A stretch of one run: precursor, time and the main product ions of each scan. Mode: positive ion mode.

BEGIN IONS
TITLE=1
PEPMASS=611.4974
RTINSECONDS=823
611.5045 100
609.4266 53
608.4210 40
609.4839 34
511.4131 16
608.6661 13
370.2407 12
609.6761 9
609.3372 7
155.9683 7
313.2711 7
500.3391 7
283.3028 6
204.0967 6
159.1175 6
520.5798 6
204.1242 6
342.2074 6
412.2096 6
263.1625 6
609.6386 6
151.0533 5
333.2859 5
296.3275 5
329.2347 5
489.3877 5
553.0099 5
138.9740 4
151.0400 4
268.2954 4
282.3044 4
443.3916 4
509.2517 4
133.9720 4
182.0349 4
264.1548 4
END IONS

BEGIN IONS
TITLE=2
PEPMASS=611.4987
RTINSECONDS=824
611.5009 100
608.4125 30
609.4167 13
608.6667 11
609.4875 9
282.3107 7
609.6724 7
609.0756 6
584.4460 6
263.1571 4
390.2339 4
608.8267 4
272.9996 4
471.3892 4
539.6020 4
217.1160 3
568.1981 3
101.0737 3
283.3214 3
451.8496 3
518.3713 3
345.1117 3
532.3326 3
164.9112 3
402.9591 3
168.2106 3
370.2220 3
591.5704 3
236.2362 3
338.3807 3
371.2400 3
390.2055 3
204.0996 2
314.1797 2
177.1141 2
608.7232 2
END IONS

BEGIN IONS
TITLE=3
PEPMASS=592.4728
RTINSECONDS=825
590.4765 100
592.4727 73
576.4453 22
589.5535 14
202.1221 11
589.4808 9
589.4507 8
590.3924 7
142.9407 5
577.3863 5
548.4123 5
173.0990 4
348.2844 4
106.8646 4
203.1363 4
531.3419 4
255.2252 3
145.0893 3
174.0876 3
590.5510 3
81.0693 3
311.2824 3
333.1034 3
424.8006 3
258.8933 3
297.1326 3
217.1492 3
311.3172 3
566.1902 3
257.1073 3
436.2818 3
518.3510 3
578.4235 3
190.8925 3
296.1305 3
524.8580 3
END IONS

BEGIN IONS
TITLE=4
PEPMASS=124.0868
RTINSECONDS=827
124.0873 100
123.0916 20
123.9644 2
END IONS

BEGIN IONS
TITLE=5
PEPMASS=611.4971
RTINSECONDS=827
611.5024 100
608.4307 19
608.6647 18
609.4810 16
282.3127 15
283.3164 8
370.2268 8
299.1414 6
609.3350 6
358.1120 6
226.8667 5
521.5955 5
565.5615 5
609.4162 5
371.2371 5
547.3304 5
464.5284 4
505.4682 4
521.4993 4
609.6118 4
333.2156 3
379.2845 3
335.1659 3
378.8133 3
481.3784 3
577.4072 3
608.5490 3
218.1118 3
262.8787 3
575.5062 3
609.6706 3
182.1312 3
223.1320 3
471.3646 3
324.3655 3
END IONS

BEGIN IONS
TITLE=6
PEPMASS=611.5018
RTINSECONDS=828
611.4998 100
609.4835 17
608.6685 11
609.4284 11
608.4293 8
609.0754 6
511.4165 5
538.5969 4
609.3204 4
282.3127 4
269.3058 4
608.5451 3
197.0802 3
328.2048 3
471.3768 3
530.3527 3
174.9982 3
350.1854 3
173.1350 2
182.1338 2
216.9243 2
356.9929 2
472.3800 2
566.5637 2
593.4549 2
254.2904 2
454.4904 2
517.4589 2
158.9640 2
242.8505 2
353.1958 2
335.3164 2
410.7542 2
466.8018 2
494.3147 2
520.5938 2
END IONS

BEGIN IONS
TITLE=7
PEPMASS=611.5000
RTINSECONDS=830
611.5004 100
608.4186 18
608.6708 10
609.4740 10
263.1602 8
609.3467 7
521.6042 7
310.3078 7
511.3870 6
609.6931 6
609.4316 6
609.5189 5
323.3715 5
609.0685 5
538.5748 4
437.2831 4
119.0335 4
161.1380 4
511.4198 4
203.0307 4
269.2998 3
313.0994 3
202.1265 3
520.5659 3
142.9378 3
215.1205 3
223.1352 3
491.3429 3
521.5300 3
204.1008 3
325.2069 3
356.2007 3
370.2296 3
454.5085 3
167.1082 3
353.3010 3
END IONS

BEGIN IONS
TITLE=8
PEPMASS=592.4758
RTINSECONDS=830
592.4745 100
590.4775 45
576.4350 44
577.4457 29
578.4434 13
202.1207 10
589.4718 10
562.4218 7
188.1053 6
294.1159 6
96.0277 5
548.4203 5
589.5604 5
203.1303 5
226.1246 5
294.1584 4
328.3348 4
506.5765 4
551.4509 4
590.5477 4
161.0692 4
131.0476 4
281.2466 4
410.8983 4
90.9791 3
374.4613 3
181.0873 3
184.8904 3
247.0737 3
513.2617 3
352.8052 3
511.2893 3
534.4100 3
142.9415 3
322.1443 3
368.2133 3
END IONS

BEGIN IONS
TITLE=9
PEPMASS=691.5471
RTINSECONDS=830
691.5513 100
688.5421 6
263.1630 4
689.5480 3
353.2625 3
403.7248 3
688.6042 3
653.1917 3
101.0712 3
348.0586 3
416.2838 3
268.2305 2
285.7556 2
278.6938 2
567.9924 2
606.4514 2
361.2740 2
488.7993 2
512.3640 2
572.1260 2
688.8710 2
158.9657 2
362.3043 2
274.0659 2
522.9717 2
550.9836 2
512.2873 2
622.4846 2
671.4487 2
689.9522 2
413.2124 2
674.4313 2
END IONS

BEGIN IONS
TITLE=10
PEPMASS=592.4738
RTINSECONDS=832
592.4716 100
576.4427 39
577.4410 29
590.4729 20
202.1223 12
548.4147 6
188.1054 4
578.4418 4
589.4624 4
511.2840 4
203.1261 3
532.4141 3
90.9777 3
174.0895 3
217.1461 3
550.4214 3
564.4294 2
590.5446 2
563.4303 2
338.1779 2
573.5330 2
576.2201 2
157.0855 2
589.4132 2
575.0358 2
576.0971 2
589.5488 2
253.1395 2
270.1083 2
549.4100 2
562.3760 2
366.2642 1
142.9408 1
282.1071 1
307.1518 1
333.0969 1
END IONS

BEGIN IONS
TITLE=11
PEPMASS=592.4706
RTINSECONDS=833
592.4730 100
576.4407 56
577.4453 24
202.1228 14
590.4836 11
548.4162 8
578.4528 8
217.1472 5
589.5456 3
174.0977 3
565.4563 3
309.1369 3
188.1104 3
589.4151 2
550.4208 2
578.1175 2
142.9414 2
252.0996 2
270.1168 2
576.3849 2
589.6493 2
160.0902 2
515.1106 2
589.4675 2
133.0846 1
340.2244 1
189.0970 1
277.1867 1
352.8146 1
522.0610 1
574.2147 1
175.1064 1
310.1505 1
566.9478 1
589.5096 1
216.1413 1
END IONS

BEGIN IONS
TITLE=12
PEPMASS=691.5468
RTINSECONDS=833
691.5488 100
415.2962 4
101.0674 4
353.2626 3
688.5550 3
689.7099 3
689.5226 3
688.6006 3
361.2641 3
688.5093 3
223.1363 2
583.6345 2
447.1801 2
436.3212 2
689.4571 2
101.0983 2
208.9078 2
425.2522 2
303.1970 1
556.7805 1
584.0834 1
648.5006 1
263.1629 1
469.3618 1
482.8598 1
530.6636 1
560.4951 1
509.1003 1
626.0162 1
629.4800 1
648.1008 1
676.5335 1
398.3846 1
END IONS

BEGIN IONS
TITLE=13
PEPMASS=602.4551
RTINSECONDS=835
602.4542 100
599.5031 13
321.1417 10
600.5325 10
516.3416 8
531.3615 8
234.1206 6
305.1419 6
158.9672 6
158.0967 6
502.3218 6
251.1305 5
434.2676 5
544.3730 5
587.4008 5
599.4556 5
157.0813 5
530.3842 4
553.1031 4
590.4350 4
543.2468 4
600.1017 4
505.5416 4
251.2226 4
404.2185 4
569.4958 4
280.1292 3
320.1252 3
330.0792 3
347.2442 3
109.0934 3
557.5053 3
226.9547 3
282.8203 3
300.1363 3
527.3945 3
END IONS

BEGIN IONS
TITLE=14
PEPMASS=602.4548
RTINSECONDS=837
602.4530 100
502.3427 7
516.3425 7
293.1421 6
599.5293 6
321.1403 5
530.3739 5
336.1239 4
156.9969 4
295.1534 4
327.2237 4
373.1978 4
309.1293 4
391.2110 4
466.1538 4
393.2378 3
437.2323 3
530.3442 3
123.1166 3
308.1293 3
347.1863 3
579.2183 3
298.9741 3
348.2039 3
177.1183 3
334.1405 3
430.9168 3
465.2898 3
544.3701 3
600.5007 3
231.0583 3
294.9968 3
447.2946 3
276.1387 3
321.2904 3
553.3575 3
END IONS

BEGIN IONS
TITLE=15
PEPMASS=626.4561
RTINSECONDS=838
626.4555 100
366.2081 18
338.1765 16
610.4130 10
354.1953 7
294.9343 7
203.1231 6
217.1441 6
611.4368 6
231.1801 6
297.2668 5
306.1436 5
612.4222 5
561.5298 5
335.1753 5
336.1660 5
610.6043 5
350.1775 5
321.1507 4
560.2681 4
406.2573 4
158.9676 4
159.0415 4
364.2004 4
622.9171 4
290.1540 4
323.1143 4
202.1237 4
305.1463 4
351.1893 4
565.0046 4
352.1899 3
390.2334 3
418.2398 3
566.4056 3
226.9616 3
END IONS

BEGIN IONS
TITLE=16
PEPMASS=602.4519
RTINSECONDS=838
602.4576 100
348.1559 15
321.1332 14
588.4282 10
545.5288 10
319.1322 9
474.2984 9
433.2696 9
252.1190 8
322.1475 8
600.4681 8
280.0845 8
516.3499 8
310.1562 7
563.4385 7
586.4218 7
600.5617 7
95.0819 7
324.1530 7
219.1025 7
323.1325 7
599.4370 7
238.1232 6
554.7879 6
517.3412 6
525.8472 6
134.0171 6
142.9356 6
338.1750 6
460.2820 6
600.3672 6
309.1246 5
306.1264 5
321.8680 5
446.2809 5
599.5098 5
END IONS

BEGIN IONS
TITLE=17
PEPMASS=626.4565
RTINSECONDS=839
626.4564 100
366.2048 18
322.1418 8
202.1250 8
611.4249 7
610.4208 7
217.1462 7
338.1687 6
226.9436 5
347.2502 5
445.1207 5
474.3020 5
561.5110 5
622.9130 4
624.4548 4
560.4904 4
296.2398 4
624.4136 4
255.1567 3
367.2084 3
438.7792 3
624.5502 3
307.1536 3
349.2780 3
81.0651 3
543.3252 3
558.3990 3
370.2501 3
610.4675 3
303.1425 3
151.0773 3
173.0841 3
308.1956 3
310.1392 3
321.1422 3
352.2067 3
END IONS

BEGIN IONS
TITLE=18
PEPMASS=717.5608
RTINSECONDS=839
717.5640 100
715.5437 9
714.9678 9
653.5257 8
715.6797 8
553.3373 7
123.1169 6
665.0657 6
429.3893 6
213.1065 6
344.8939 6
714.5372 6
715.2650 6
138.1016 5
327.0155 5
313.0594 5
634.8934 5
142.9335 5
233.1867 5
296.2031 5
209.1109 4
713.2272 4
715.3380 4
194.9999 4
230.2328 4
523.6800 4
176.9933 4
201.1226 4
259.0983 4
648.1653 4
603.5016 4
689.9282 4
715.4890 4
END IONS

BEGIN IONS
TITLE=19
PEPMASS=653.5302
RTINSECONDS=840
653.5323 100
651.5085 12
483.1248 7
536.5480 7
179.1033 6
487.3285 6
651.9575 6
95.0843 6
313.0555 6
385.2524 6
588.5090 6
90.9756 5
356.2907 5
384.2235 5
419.2399 5
511.1419 5
136.0630 5
646.4512 5
472.9065 5
589.4619 5
202.0572 4
210.0837 4
583.1873 4
142.9404 4
213.1562 4
587.5323 4
530.5264 4
284.2927 3
651.5850 3
586.5038 3
488.7828 3
346.2545 3
637.5624 3
159.1181 3
291.0721 3
514.7092 3
END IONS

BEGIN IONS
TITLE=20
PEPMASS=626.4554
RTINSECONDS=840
626.4521 100
338.1720 19
610.4158 17
366.2100 11
406.2358 10
216.9234 8
611.4252 8
377.9120 7
560.4948 7
493.9826 7
524.6714 6
226.9460 6
190.9304 6
294.1201 6
355.0804 6
461.1925 5
202.1297 5
562.9037 5
323.1529 5
623.9012 5
217.1431 5
322.1766 5
376.2219 5
272.2016 5
314.9753 5
348.1605 5
367.2221 5
181.1007 4
273.2639 4
310.1442 4
334.1376 4
559.0645 4
564.5355 4
309.1312 4
474.4960 4
END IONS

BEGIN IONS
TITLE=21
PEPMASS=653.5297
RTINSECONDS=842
653.5264 100
651.4952 16
628.1066 10
650.4520 10
491.8710 9
650.5040 6
380.2495 5
148.9326 5
372.2436 5
638.5460 5
353.2720 5
371.2582 5
281.2207 4
632.6310 4
131.0135 4
162.9890 4
511.2747 4
546.6016 4
587.5526 4
651.5707 4
607.4648 4
643.6285 3
527.0779 3
586.5269 3
END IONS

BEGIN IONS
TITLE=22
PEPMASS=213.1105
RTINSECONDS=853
213.1143 100
152.1449 13
130.0797 12
155.1438 9
146.0918 6
END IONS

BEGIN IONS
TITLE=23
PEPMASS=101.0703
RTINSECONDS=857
101.0708 100
101.0465 14
100.1106 11
100.0747 6
100.0639 5
END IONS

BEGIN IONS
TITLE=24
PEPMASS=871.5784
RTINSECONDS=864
871.5684 100
593.2749 68
533.2495 42
592.2708 23
534.2583 16
594.2738 13
486.9451 7
446.2110 6
447.2090 5
460.2226 5
506.2323 5
391.9572 4
852.2169 4
362.8947 4
420.2611 4
566.8746 4
454.2719 4
461.2249 4
474.6741 4
502.3551 4
374.2352 4
459.2172 4
226.9514 4
493.2600 4
571.4297 4
867.8635 4
445.1975 4
505.2123 4
394.7855 3
840.0759 3
279.0498 3
431.2260 3
477.2297 3
489.2652 3
490.2700 3
477.1838 3
END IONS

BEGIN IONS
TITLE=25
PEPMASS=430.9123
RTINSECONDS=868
226.9490 100
158.9630 26
90.9741 25
294.1421 11
184.8881 10
281.1481 9
101.0675 9
226.9221 9
231.9672 9
429.3499 9
142.0781 8
152.0734 8
192.1160 8
428.3083 8
362.9264 8
320.8601 7
331.1966 7
396.0280 7
205.0059 6
341.0934 6
429.3094 5
296.8679 5
227.9421 4
END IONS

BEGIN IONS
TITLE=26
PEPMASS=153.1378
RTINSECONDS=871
153.1367 100
153.1096 29
152.1180 5
END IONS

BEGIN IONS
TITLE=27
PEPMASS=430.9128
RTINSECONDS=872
226.9516 100
158.9650 41
362.9221 18
227.9535 12
135.0795 9
162.0469 8
226.9079 7
228.9571 7
175.0225 7
184.8885 7
429.2734 6
177.1323 6
400.3774 6
428.3518 6
429.3420 6
428.1817 5
429.3079 5
158.0144 5
315.1992 4
311.2926 4
320.8553 4
362.2322 4
END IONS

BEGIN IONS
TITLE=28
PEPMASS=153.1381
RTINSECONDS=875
153.1404 100
119.9660 7
END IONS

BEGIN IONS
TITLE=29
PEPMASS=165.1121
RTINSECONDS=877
124.0877 100
148.0883 55
147.0874 31
125.0806 15
126.0812 14
84.0634 13
98.0713 11
123.0785 11
125.1086 11
149.0815 6
END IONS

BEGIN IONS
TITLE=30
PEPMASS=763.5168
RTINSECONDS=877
101.0700 100
226.9497 16
102.1258 7
763.5181 5
158.9622 5
693.5649 5
216.9249 4
761.5161 4
694.5886 4
556.8491 4
97.0741 3
99.0910 3
488.8797 2
362.9206 2
584.6937 2
626.8417 2
133.0497 2
218.9173 2
462.8441 2
740.6513 2
760.4850 2
747.0201 2
459.2310 2
624.8444 2
762.0082 2
306.2046 2
371.8307 2
445.9316 2
684.4498 2
696.7701 2
666.4265 2
330.1891 1
737.5163 1
100.0849 1
324.0189 1
406.1902 1
END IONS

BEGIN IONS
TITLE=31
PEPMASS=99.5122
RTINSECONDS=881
97.0093 100
88.0030 56
98.0046 21
78.9992 16
96.0094 12
89.9517 6
96.9804 5
74.9364 4
82.0122 4
END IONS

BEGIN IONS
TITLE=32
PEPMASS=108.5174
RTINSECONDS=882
106.0170 100
96.0094 80
98.0125 70
97.0158 51
87.0035 43
83.9982 41
89.9504 25
END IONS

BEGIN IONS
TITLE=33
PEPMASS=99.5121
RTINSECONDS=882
97.0088 100
88.0042 53
98.0078 18
89.0023 12
96.0088 9
87.8956 4
97.1239 3
87.0038 2
96.9465 2
93.9567 2
88.0924 1
74.9372 1
END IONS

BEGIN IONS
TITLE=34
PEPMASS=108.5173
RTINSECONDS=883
96.0098 100
95.0112 63
98.0145 62
87.0024 62
86.0063 51
77.9979 28
77.9883 20
97.0085 19
107.0167 19
98.9498 14
100.0159 12
78.0644 11
99.0128 10
98.8882 9
99.9467 9
105.0131 7
END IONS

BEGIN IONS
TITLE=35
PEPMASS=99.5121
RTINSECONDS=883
97.0088 100
88.0040 77
87.0042 54
96.0090 36
89.0030 12
98.0091 10
90.9486 7
78.9979 5
79.0157 4
77.9960 3
92.9447 2
END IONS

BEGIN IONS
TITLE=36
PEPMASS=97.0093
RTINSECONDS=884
87.0027 100
77.9986 68
94.0141 42
86.0050 40
88.0033 38
END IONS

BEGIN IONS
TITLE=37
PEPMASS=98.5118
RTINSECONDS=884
87.0040 100
96.0092 94
97.0093 23
86.0060 12
88.0026 11
77.9983 10
95.0101 9
90.9442 4
89.0018 4
88.0240 2
90.9009 2
79.0003 2
86.9522 2
90.0017 2
92.9487 2
END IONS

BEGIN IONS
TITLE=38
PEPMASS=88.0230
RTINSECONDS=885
86.0068 100
82.9951 45
77.9973 31
88.0215 13
END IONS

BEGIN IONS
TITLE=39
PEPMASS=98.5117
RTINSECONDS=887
87.0036 100
96.0088 80
86.0053 15
90.9469 12
77.9986 9
97.0091 5
88.0039 4
95.0108 4
82.9958 2
86.9577 2
90.0066 2
77.0015 2
83.9975 1
91.0048 1
91.8681 1
END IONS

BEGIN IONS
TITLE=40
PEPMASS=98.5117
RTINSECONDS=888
87.0040 100
96.0091 80
77.9978 10
86.0058 8
95.0104 7
90.9475 7
97.0094 5
89.0009 1
END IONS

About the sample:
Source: Mus musculus
MS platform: maXis
Study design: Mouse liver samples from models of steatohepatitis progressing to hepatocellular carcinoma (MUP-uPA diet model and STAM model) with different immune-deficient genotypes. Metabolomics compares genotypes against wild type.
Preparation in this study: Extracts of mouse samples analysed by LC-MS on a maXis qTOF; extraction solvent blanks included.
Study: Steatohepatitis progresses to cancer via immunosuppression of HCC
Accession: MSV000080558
